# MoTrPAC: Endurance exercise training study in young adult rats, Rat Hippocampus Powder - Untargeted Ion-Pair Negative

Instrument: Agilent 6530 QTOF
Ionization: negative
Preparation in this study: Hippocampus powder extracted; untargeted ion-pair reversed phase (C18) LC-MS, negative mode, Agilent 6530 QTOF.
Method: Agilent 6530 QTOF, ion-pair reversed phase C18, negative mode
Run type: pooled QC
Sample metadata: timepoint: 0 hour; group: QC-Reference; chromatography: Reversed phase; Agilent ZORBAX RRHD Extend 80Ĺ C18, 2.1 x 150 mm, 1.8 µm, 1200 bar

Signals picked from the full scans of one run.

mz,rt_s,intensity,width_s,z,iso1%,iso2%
934.055,850,8.8e2,8,-,-,-
971.029,850,8.1e2,9,-,-,-
895.044,850,7.5e2,12,-,-,-
486.875,851,2.3e3,7,-,-,-
1123.017,851,2.2e3,27,-,-,-
1177.054,851,2.2e3,14,-,-,-
1085.042,851,2.1e3,8,-,-,-
1163.056,851,2.0e3,15,-,-,-
1167.053,851,2.0e3,23,-,-,-
1171.063,851,1.9e3,16,1,75,95
1183.057,851,1.8e3,16,-,-,-
1165.057,851,1.8e3,13,1,75,-
1124.059,851,1.6e3,8,-,-,-
1141.059,851,1.4e3,9,-,-,-
1096.064,851,1.4e3,14,-,-,-
1025.044,851,1.4e3,16,-,-,-
1044.061,851,1.3e3,8,-,-,-
1039.036,851,1.3e3,5,-,-,-
528.473,851,1.3e3,6,-,-,-
1003.042,851,1.3e3,19,-,-,-
1084.065,851,1.2e3,7,-,-,-
481.302,851,1.2e3,8,-,-,-
978.059,851,1.1e3,14,-,-,-
987.049,851,1.1e3,18,-,-,-
1002.044,851,8.7e2,9,-,-,-
1124.202,851,7.3e2,7,-,-,-
972.021,852,1.3e3,9,-,-,-
951.005,852,9.0e2,12,-,-,-
572.311,853,2.3e3,14,1,49,-
1150.064,853,1.9e3,10,-,-,-
1041.036,853,1.9e3,17,-,-,-
1193.058,853,1.8e3,20,-,-,-
1169.056,853,1.8e3,19,-,-,-
1115.048,853,1.7e3,14,-,-,-
1179.056,853,1.7e3,21,-,-,-
1153.059,853,1.6e3,5,1,92,-
1099.051,853,1.6e3,21,-,-,-
1114.062,853,1.6e3,10,-,-,-
1072.054,853,1.4e3,12,-,-,-
1068.061,853,1.4e3,14,-,-,-
1054.050,853,1.3e3,15,-,-,-
1109.047,853,1.3e3,18,1,104,-
1011.036,853,1.3e3,7,-,-,-
1035.040,853,1.2e3,23,-,-,-
1198.074,853,1.2e3,4,-,-,-
939.022,853,1.2e3,7,-,-,-
485.279,853,1.2e3,13,-,-,-
1009.037,853,1.2e3,8,-,-,-
961.031,853,1.1e3,14,-,-,-
575.288,853,9.4e2,8,-,-,-
915.024,853,9.4e2,11,-,-,-
911.014,853,9.0e2,7,-,-,-
925.025,853,9.0e2,10,-,-,-
1139.044,854,1.7e3,12,-,-,-
986.032,854,1.4e3,10,-,-,-
962.049,854,1.0e3,8,-,-,-
1122.984,855,2.9e3,17,-,-,-
486.861,855,2.3e3,8,-,-,-
953.011,855,2.0e3,21,-,-,-
1107.016,855,1.9e3,12,-,-,-
1060.021,855,1.9e3,18,-,-,-
1145.017,855,1.9e3,16,-,-,-
1170.034,855,1.9e3,21,-,-,-
1185.021,855,1.8e3,20,-,-,-
1165.015,855,1.8e3,16,-,-,-
1131.018,855,1.8e3,11,-,-,-
1106.045,855,1.8e3,15,-,-,-
1039.008,855,1.6e3,12,-,-,-
1121.011,855,1.6e3,21,-,-,-
573.296,855,1.6e3,10,-,-,-
1050.031,855,1.6e3,8,-,-,-
1050.997,855,1.6e3,11,-,-,-
1111.012,855,1.5e3,20,-,-,-
995.004,855,1.4e3,8,-,-,-
1025.026,855,1.4e3,16,-,-,-
1000.035,855,1.2e3,17,-,-,-
1023.002,855,1.2e3,16,-,-,-
975.030,855,1.1e3,24,-,-,-
574.286,855,8.6e2,12,-,-,-
401.885,856,2.9e3,11,-,-,-
571.838,856,2.7e3,21,-,-,-
472.249,856,2.4e3,18,-,-,-
1084.019,856,1.9e3,18,1,77,-
1063.011,856,1.9e3,16,-,-,-
1141.016,856,1.8e3,8,-,-,-
1175.014,856,1.8e3,16,-,-,-
1159.015,856,1.7e3,19,-,-,-
1105.007,856,1.7e3,12,-,-,-
1171.018,856,1.7e3,24,1,100,-
1135.034,856,1.7e3,28,-,-,-
1129.011,856,1.6e3,8,-,-,-
1059.013,856,1.6e3,13,-,-,-
1115.018,856,1.6e3,27,-,-,-
1004.007,856,1.6e3,10,-,-,-
1033.016,856,1.5e3,11,-,-,-
1095.009,856,1.4e3,7,-,-,-
1011.007,856,1.3e3,14,-,-,-
1021.005,856,1.2e3,8,-,-,-
912.004,856,1.2e3,7,-,-,-
971.013,856,1.1e3,12,-,-,-
842.023,856,8.1e2,11,-,-,-
656.813,857,2.8e3,21,-,-,-
1168.028,857,1.9e3,18,-,-,-
1187.017,857,1.8e3,12,-,-,-
1125.015,857,1.7e3,25,-,-,-
1078.023,857,1.7e3,18,-,-,-
1079.009,857,1.6e3,21,-,-,-
1193.019,857,1.6e3,26,-,-,-
1109.016,857,1.6e3,11,-,-,-
1182.028,857,1.6e3,18,-,-,-
1004.996,857,1.6e3,9,-,-,-
1053.009,857,1.5e3,23,-,-,-
1055.009,857,1.5e3,12,-,-,-
1190.031,857,1.5e3,10,-,-,-
1037.003,857,1.5e3,10,-,-,-
1067.007,857,1.5e3,14,1,104,-
1077.012,857,1.4e3,15,-,-,-
1017.005,857,1.3e3,16,-,-,-
407.254,857,1.3e3,18,-,-,-
469.014,857,1.2e3,16,-,-,-
1006.045,857,1.2e3,16,-,-,-
978.023,857,1.1e3,8,-,-,-
896.975,857,8.5e2,6,-,-,-
888.028,857,7.4e2,7,-,-,-
1183.039,858,1.9e3,21,-,-,-
1175.059,858,1.8e3,25,-,-,-
1002.030,858,1.6e3,12,-,-,-
1174.049,858,1.5e3,7,-,-,-
1036.052,858,1.2e3,5,-,-,-
952.024,858,1.1e3,7,-,-,-
928.042,858,1.1e3,13,-,-,-
963.029,858,9.8e2,13,-,-,-
865.032,858,9.1e2,8,-,-,-
570.331,858,9.0e2,15,-,-,-
1188.060,859,1.5e3,15,-,-,-
100.932,859,9.8e2,10,-,-,-
908.024,859,8.7e2,6,-,-,-
890.025,859,7.9e2,10,-,-,-
1038.002,860,2.3e3,21,-,-,-
1080.021,860,2.1e3,10,-,-,-
1120.022,860,1.8e3,8,-,-,-
1142.031,860,1.8e3,17,-,-,-
1197.009,860,1.7e3,7,-,-,-
1174.025,860,1.7e3,12,-,-,-
1098.017,860,1.6e3,23,-,-,-
1156.044,860,1.6e3,10,-,-,-
982.005,860,1.6e3,17,-,-,-
1127.014,860,1.5e3,11,-,-,-
970.017,860,1.5e3,14,-,-,-
1160.022,860,1.5e3,21,-,-,-
1008.011,860,1.4e3,7,-,-,-
973.006,860,1.3e3,20,-,-,-
992.020,860,1.3e3,19,-,-,-
989.002,860,1.1e3,9,-,-,-
950.029,860,1.0e3,9,-,-,-
1144.038,861,1.7e3,31,-,-,-
1172.075,861,1.5e3,4,-,-,-
976.998,861,1.4e3,6,-,-,-
859.992,861,1.4e3,16,-,-,-
996.034,861,1.2e3,7,-,-,-
973.025,861,9.5e2,9,-,-,-
884.010,861,8.1e2,14,-,-,-
1140.017,862,2.2e3,11,-,-,-
1169.018,862,1.9e3,23,-,-,-
1158.019,862,1.8e3,7,-,-,-
1138.025,862,1.7e3,24,-,-,-
1044.018,862,1.6e3,22,-,-,-
605.038,862,1.6e3,8,-,-,-
1139.003,862,1.6e3,8,-,-,-
1066.010,862,1.5e3,8,-,-,-
494.279,862,1.4e3,9,-,-,-
542.301,862,1.4e3,26,-,-,-
1087.017,862,1.3e3,13,-,-,-
1068.998,862,1.3e3,15,-,-,-
958.021,862,1.1e3,18,-,-,-
899.999,862,1.1e3,9,-,-,-
520.066,862,1.0e3,8,-,-,-
1133.009,863,1.8e3,15,-,-,-
750.384,863,1.6e3,6,-,-,-
1056.023,863,1.6e3,21,-,-,-
1057.013,863,1.4e3,21,-,-,-
1022.016,863,1.3e3,11,-,-,-
972.006,863,1.3e3,7,-,-,-
1075.015,863,1.2e3,8,-,-,-
999.003,863,1.2e3,21,-,-,-
951.998,863,1.1e3,7,-,-,-
948.999,863,1.0e3,8,-,-,-
955.007,863,9.7e2,17,-,-,-
1128.023,864,1.9e3,16,-,-,-
998.012,864,1.9e3,9,-,-,-
1154.023,864,1.8e3,18,-,-,-
1176.042,864,1.8e3,31,-,-,-
1132.029,864,1.8e3,28,-,-,-
1161.017,864,1.7e3,12,1,116,-
1122.034,864,1.7e3,22,-,-,-
1076.023,864,1.7e3,11,-,-,-
1141.003,864,1.6e3,6,-,-,-
1147.014,864,1.6e3,11,-,-,-
1150.029,864,1.5e3,13,-,-,-
1072.013,864,1.5e3,16,1,101,-
1113.027,864,1.5e3,14,-,-,-
1119.014,864,1.4e3,13,-,-,-
1165.046,864,1.4e3,7,-,-,-
545.266,864,1.2e3,18,-,-,-
1042.016,864,1.2e3,20,-,-,-
1010.998,864,8.7e2,7,-,-,-
913.999,864,7.9e2,6,-,-,-
558.283,864,7.9e2,11,-,-,-
860.010,865,1.1e3,8,-,-,-
918.022,865,8.1e2,12,-,-,-
379.147,866,2.6e3,9,-,-,-
857.992,866,2.4e3,5,-,-,-
957.184,866,1.9e3,8,-,-,-
1108.026,866,1.9e3,8,-,-,-
1090.027,866,1.9e3,5,-,-,-
1066.020,866,1.8e3,8,-,-,-
787.229,866,1.8e3,7,-,-,-
1094.029,866,1.7e3,31,1,69,89
1106.023,866,1.7e3,14,-,-,-
872.207,866,1.6e3,7,-,-,-
1042.152,866,1.6e3,7,-,-,-
1184.035,866,1.5e3,11,-,-,-
1064.015,866,1.5e3,17,-,-,-
1015.004,866,1.5e3,11,-,-,-
1034.010,866,1.4e3,10,1,94,-
1020.012,866,1.4e3,11,-,-,-
1024.009,866,1.4e3,17,1,76,-
954.019,866,1.4e3,31,-,-,-
1149.003,866,1.4e3,11,-,-,-
1006.009,866,1.3e3,10,-,-,-
1038.994,866,1.2e3,10,-,-,-
1144.017,866,1.2e3,11,-,-,-
1105.023,866,1.1e3,11,-,-,-
1030.015,866,1.1e3,9,1,93,-
894.000,866,1.0e3,11,-,-,-
1041.014,866,1.0e3,6,-,-,-
987.005,866,9.1e2,14,-,-,-
130.941,867,2.9e3,21,-,-,-
1100.024,867,1.9e3,27,-,-,-
299.146,867,1.8e3,6,-,-,-
1172.037,867,1.8e3,23,-,-,-
996.005,867,1.8e3,13,-,-,-
1082.020,867,1.7e3,12,1,82,-
1146.038,867,1.6e3,32,-,-,-
1198.039,867,1.6e3,7,-,-,-
1139.024,867,1.4e3,10,-,-,-
586.318,867,1.4e3,5,-,-,-
1143.028,867,1.4e3,19,-,-,-
963.999,867,1.3e3,6,-,-,-
461.147,867,1.2e3,6,-,-,-
495.317,867,1.1e3,6,-,-,-
963.005,867,1.0e3,6,-,-,-
503.370,868,2.7e3,7,-,-,-
1130.023,868,1.9e3,16,-,-,-
1127.130,868,1.9e3,5,-,-,-
1148.022,868,1.8e3,10,1,70,-
1112.033,868,1.8e3,7,-,-,-
976.006,868,1.8e3,13,-,-,-
1178.035,868,1.8e3,18,-,-,-
1062.004,868,1.8e3,9,-,-,-
1016.019,868,1.6e3,11,-,-,-
1046.014,868,1.6e3,10,-,-,-
1086.018,868,1.5e3,13,-,-,-
1134.018,868,1.5e3,10,-,-,-
1080.016,868,1.5e3,7,-,-,-
1054.014,868,1.5e3,15,-,-,-
1157.020,868,1.5e3,11,-,-,-
1058.019,868,1.5e3,20,-,-,-
1018.024,868,1.4e3,28,-,-,-
1100.041,868,1.4e3,8,-,-,-
958.011,868,1.3e3,12,1,50,84
512.293,868,1.3e3,21,-,-,-
978.009,868,1.2e3,20,-,-,-
546.263,868,9.8e2,9,-,-,-
939.005,868,9.7e2,7,-,-,-
1041.031,868,9.7e2,10,-,-,-
1037.009,868,9.2e2,13,-,-,-
1188.172,868,8.3e2,9,-,-,-
869.032,868,7.3e2,11,-,-,-
467.276,869,2.5e3,6,-,-,-
494.285,869,2.3e3,7,-,-,-
1136.015,869,1.8e3,9,-,-,-
1196.024,869,1.8e3,11,-,-,-
498.281,869,1.8e3,17,-,-,-
868.042,869,1.8e3,9,-,-,-
1195.034,869,1.7e3,13,1,87,-
1120.021,869,1.6e3,6,-,-,-
1004.008,869,1.5e3,8,-,-,-
551.309,869,1.4e3,13,-,-,-
1165.026,869,1.4e3,17,-,-,-
1179.004,869,1.4e3,13,-,-,-
1032.015,869,1.4e3,8,-,-,-
1151.010,869,1.3e3,6,-,-,-
919.999,869,1.2e3,11,-,-,-
132.920,869,1.2e3,13,-,-,-
966.021,869,1.2e3,14,-,-,-
930.006,869,1.1e3,24,-,-,-
648.317,869,1.1e3,9,-,-,-
940.005,869,9.5e2,15,-,-,-
822.593,869,9.1e2,7,-,-,-
115.917,869,9.0e2,21,-,-,-
910.992,869,8.8e2,12,-,-,-
391.282,869,8.7e2,7,-,-,-
950.005,869,8.5e2,9,-,-,-
468.273,870,2.2e3,21,1,46,-
1192.024,870,1.9e3,17,-,-,-
489.353,870,1.9e3,9,-,-,-
1102.018,870,1.9e3,21,-,-,-
1092.018,870,1.7e3,16,-,-,-
1189.032,870,1.1e3,6,-,-,-
727.572,870,1.0e3,11,-,-,-
926.002,870,8.3e2,7,-,-,-
1146.126,870,7.9e2,7,-,-,-
1020.029,871,1.4e3,38,1,54,-
1069.029,871,1.3e3,16,-,-,-
574.300,871,1.3e3,7,-,-,-
556.282,871,1.2e3,6,-,-,-
1012.022,871,1.2e3,28,-,-,-
1153.045,871,1.2e3,13,-,-,-
1075.029,871,1.0e3,17,-,-,-
100.933,871,1.0e3,17,-,-,-
965.013,871,8.1e2,10,-,-,-
1088.009,872,1.4e3,7,-,-,-
988.011,872,1.3e3,7,-,-,-
787.591,872,1.1e3,7,-,-,-
931.014,872,8.0e2,11,-,-,-
985.999,873,1.2e3,7,-,-,-
974.014,873,1.2e3,11,-,-,-
1064.028,874,1.5e3,18,-,-,-
1028.030,874,1.4e3,30,-,-,-
603.317,874,1.4e3,8,-,-,-
1118.042,874,1.4e3,13,-,-,-
481.300,874,1.3e3,6,-,-,-
988.032,874,1.1e3,6,-,-,-
1084.042,874,1.1e3,13,-,-,-
940.034,874,1.1e3,6,-,-,-
1179.035,874,1.0e3,11,-,-,-
1173.029,874,1.0e3,17,-,-,-
954.037,874,9.0e2,9,-,-,-
631.309,874,9.0e2,6,-,-,-
970.032,874,8.7e2,10,-,-,-
920.022,874,8.0e2,5,-,-,-
912.018,874,7.4e2,11,-,-,-
1059.021,874,7.2e2,6,-,-,-
1038.023,875,2.6e3,18,-,-,-
309.174,875,1.6e3,6,-,-,-
1070.028,875,1.5e3,15,-,-,-
112.984,875,1.4e3,7,-,-,-
1160.043,875,1.4e3,12,-,-,-
1140.043,875,1.4e3,11,1,55,-
1090.034,875,1.3e3,11,-,-,-
1120.038,875,1.3e3,16,-,-,-
1016.036,875,1.3e3,13,-,-,-
1106.037,875,1.3e3,25,-,-,-
1076.998,875,1.3e3,8,-,-,-
1128.041,875,1.2e3,16,-,-,-
1087.036,875,9.2e2,19,-,-,-
1043.031,875,9.0e2,5,-,-,-
888.033,875,8.5e2,6,-,-,-
976.992,875,7.8e2,17,-,-,-
942.014,875,7.6e2,5,-,-,-
754.524,876,1.8e3,9,-,-,-
1198.047,876,1.5e3,6,-,-,-
1168.047,876,1.5e3,12,-,-,-
1182.036,876,1.3e3,17,-,-,-
1164.040,876,1.2e3,18,-,-,-
1152.049,876,1.2e3,15,-,-,-
823.035,876,1.2e3,11,-,-,-
1117.044,876,9.5e2,12,-,-,-
323.170,876,9.2e2,10,-,-,-
976.021,876,8.7e2,9,-,-,-
642.158,876,7.6e2,10,-,-,-
505.345,877,2.6e3,7,-,-,-
624.348,877,2.6e3,9,-,-,-
731.307,877,2.3e3,8,1,45,-
227.202,877,1.8e3,6,-,-,-
527.327,877,1.7e3,9,-,-,-
1134.039,877,1.4e3,10,-,-,-
1082.036,877,1.4e3,15,-,-,-
1156.192,877,1.2e3,8,1,98,-
1163.016,877,1.0e3,16,-,-,-
968.019,877,9.9e2,11,-,-,-
1081.021,877,9.6e2,9,-,-,-
1027.032,877,9.2e2,10,-,-,-
566.338,877,8.9e2,10,-,-,-
1015.030,877,7.2e2,8,-,-,-
900.037,878,2.2e3,9,-,-,-
956.005,878,1.3e3,27,-,-,-
1184.031,878,1.2e3,4,1,87,-
1004.031,878,9.3e2,13,-,-,-
948.002,878,8.4e2,9,-,-,-
1119.035,878,7.3e2,6,-,-,-
1029.009,878,7.3e2,9,-,-,-
1047.021,878,7.3e2,14,-,-,-
1136.023,879,1.5e3,10,-,-,-
490.369,879,1.2e3,9,-,-,-
902.025,879,8.2e2,8,-,-,-
1103.034,879,8.2e2,9,-,-,-
1070.214,880,2.5e3,9,1,68,-
1155.191,880,2.2e3,10,-,-,-
